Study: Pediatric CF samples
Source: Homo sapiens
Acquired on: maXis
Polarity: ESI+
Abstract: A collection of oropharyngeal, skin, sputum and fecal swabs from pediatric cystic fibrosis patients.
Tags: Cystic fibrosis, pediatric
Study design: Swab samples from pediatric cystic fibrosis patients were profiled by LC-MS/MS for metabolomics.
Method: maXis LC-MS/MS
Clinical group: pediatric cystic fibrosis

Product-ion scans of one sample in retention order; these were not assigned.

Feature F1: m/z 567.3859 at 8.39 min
567.3838,999
564.2673,330
565.2689,159
309.2731,62
505.2489,47
563.2723,44
135.1175,43
111.1141,38
133.0815,34
165.0849,31
163.1423,28
109.0966,27
368.3493,26
263.1314,26

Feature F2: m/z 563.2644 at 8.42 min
563.2632,999
307.2607,663
308.2617,130
504.2537,48
109.0969,44

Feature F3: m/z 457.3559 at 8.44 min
455.3508,999
421.3456,753
422.3463,431
437.3469,244
121.0615,242
147.1131,207
439.3585,195
438.3406,180
135.0781,163
132.1013,162
161.1279,160
173.1388,159
419.3327,145
119.0830,137

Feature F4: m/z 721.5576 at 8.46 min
365.2639,999
366.2679,210
379.2794,192
365.1335,112

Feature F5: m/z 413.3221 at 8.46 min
413.3216,999
132.0989,58
86.0924,54
121.0972,49
109.0938,48
133.0943,39
306.1410,38
79.0485,33
81.0657,33
99.0412,33
95.0826,32
153.1216,31
253.1917,28
187.1512,27

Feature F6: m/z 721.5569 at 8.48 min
365.2643,999
379.2787,799
365.1325,292
366.2661,233
380.2844,101
367.2763,93
366.1370,71
394.3321,54
132.0980,52
305.2445,46
368.2823,42

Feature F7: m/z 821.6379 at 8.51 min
166.0829,999
819.4938,662
465.3132,496
428.3145,466
481.2772,383
394.3307,356
132.0995,279
245.2241,196
120.0779,192
379.2805,189
466.3099,187
263.2357,120
429.3196,115
86.0924,111

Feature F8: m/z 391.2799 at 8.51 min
132.0978,999
86.0922,911
95.0791,196
91.0500,193
391.2766,142
109.0943,126
107.0777,103
105.0664,100
161.1330,97
93.0637,92
81.0610,88
348.3185,86
107.1050,82
119.0820,76

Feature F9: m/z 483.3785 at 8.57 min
483.3787,999
481.2765,273
425.2139,62
481.3650,38
121.0879,18
465.3689,16
133.0995,14
412.2856,14
119.1038,14
187.1461,13
256.2538,13
399.3194,13
167.1093,12
337.1014,12

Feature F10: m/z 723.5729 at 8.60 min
379.2794,999
367.2794,265
380.2827,228
365.1345,58
368.2831,46

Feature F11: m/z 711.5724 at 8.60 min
367.2791,999
368.2833,182
709.4653,169
283.2610,164
365.1335,95
365.2629,53

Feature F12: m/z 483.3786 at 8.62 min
483.3782,999
481.3618,80
481.2699,62
337.0998,26
94.0613,22
464.3277,17
417.3104,17
221.1158,16
425.9838,16
465.3677,16
182.0882,15
120.0873,14
163.0704,14
140.0594,14

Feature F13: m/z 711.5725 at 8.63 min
367.2796,999
709.4617,647
365.1335,438
283.2625,232
368.2832,130
366.1324,129
337.1016,83
323.0874,78
401.2856,68
379.2741,63
367.1418,60
365.2667,58
89.0545,50
371.2536,50

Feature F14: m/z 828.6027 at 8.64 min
309.2757,999
310.2788,211
828.6053,135
184.0696,60
177.1092,57
353.3007,56

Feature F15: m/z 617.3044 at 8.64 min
617.3044,999
615.5316,847
315.0949,495
269.1330,278
259.0330,244
333.2726,159
389.1702,143
543.2271,135
561.2437,115
179.0629,95
333.1032,77
515.2347,65
337.1006,57
615.4265,57

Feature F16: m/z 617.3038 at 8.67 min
617.3051,999
615.5271,799
315.0945,443
269.1316,373
389.1683,238
259.0319,167
331.0887,102
333.1089,98
615.4355,96
561.2467,91
459.2696,86
543.2301,85
515.2344,81
333.2730,79

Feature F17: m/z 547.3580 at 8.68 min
251.0521,999
223.0565,939
269.0625,383
207.0611,373
179.0679,285
547.3566,232
252.0559,215
241.0684,213
279.1176,191
325.1262,165
177.0511,138
205.0483,110
307.1140,103
211.0892,98

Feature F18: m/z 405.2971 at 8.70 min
120.0764,999
121.0617,160
166.0841,140
103.0500,55
81.0687,50

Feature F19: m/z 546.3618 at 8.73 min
251.0520,999
223.0572,624
269.0624,305
177.0506,250
179.0668,217
543.3842,216
207.0619,156
325.1263,151
252.0556,144
205.0463,117
544.3885,113
241.0675,105
279.1194,96
307.1150,94

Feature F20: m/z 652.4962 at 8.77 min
309.2756,999
310.2789,204
337.1015,128

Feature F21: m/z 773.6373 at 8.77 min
166.0823,999
184.0694,465
404.3133,251
120.0769,242
370.3273,223
132.0976,207
167.0862,94
405.3164,91
392.3087,79
414.2982,63
133.0983,47
121.0816,43
185.0725,40

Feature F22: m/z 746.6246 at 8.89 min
418.3265,999
351.2843,298
419.3299,256
352.2882,59

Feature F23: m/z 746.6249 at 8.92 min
418.3266,999
351.2847,334
419.3293,282
352.2883,72

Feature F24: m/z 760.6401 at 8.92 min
418.3276,999
166.0830,774
419.3299,315
430.3285,269
184.0708,256
365.2986,206
120.0772,150
365.1345,119
167.0862,113
431.3295,76
349.2674,70
420.3319,59
367.2790,50
384.3240,46

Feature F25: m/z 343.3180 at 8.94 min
105.0291,999
163.0707,229
95.0770,157
109.0965,125
121.0951,79
135.1194,72
111.0785,59
143.0748,55
143.0978,54
124.1166,53
145.0923,52
77.0370,51
106.0324,48
105.0713,48

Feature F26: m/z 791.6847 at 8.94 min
132.0985,999
396.3459,802
184.0711,534
789.4857,266
551.3171,261
397.3467,222
418.3267,204
465.3375,123
86.0917,116
789.5413,115
452.3082,114
350.3407,100
433.2978,91
431.3174,83

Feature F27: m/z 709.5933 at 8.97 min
351.2840,999
352.2875,229
349.2691,178
337.1028,65
365.3002,47
350.2715,41

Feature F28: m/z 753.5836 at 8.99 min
395.2745,999
396.2777,204
381.2956,160

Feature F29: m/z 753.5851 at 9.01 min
395.2752,999
396.2795,205
393.2955,185
381.2955,169
394.2993,57
184.0692,49
382.2986,43

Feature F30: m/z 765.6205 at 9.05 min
407.3113,999
381.2954,919
408.3161,280
382.3000,181
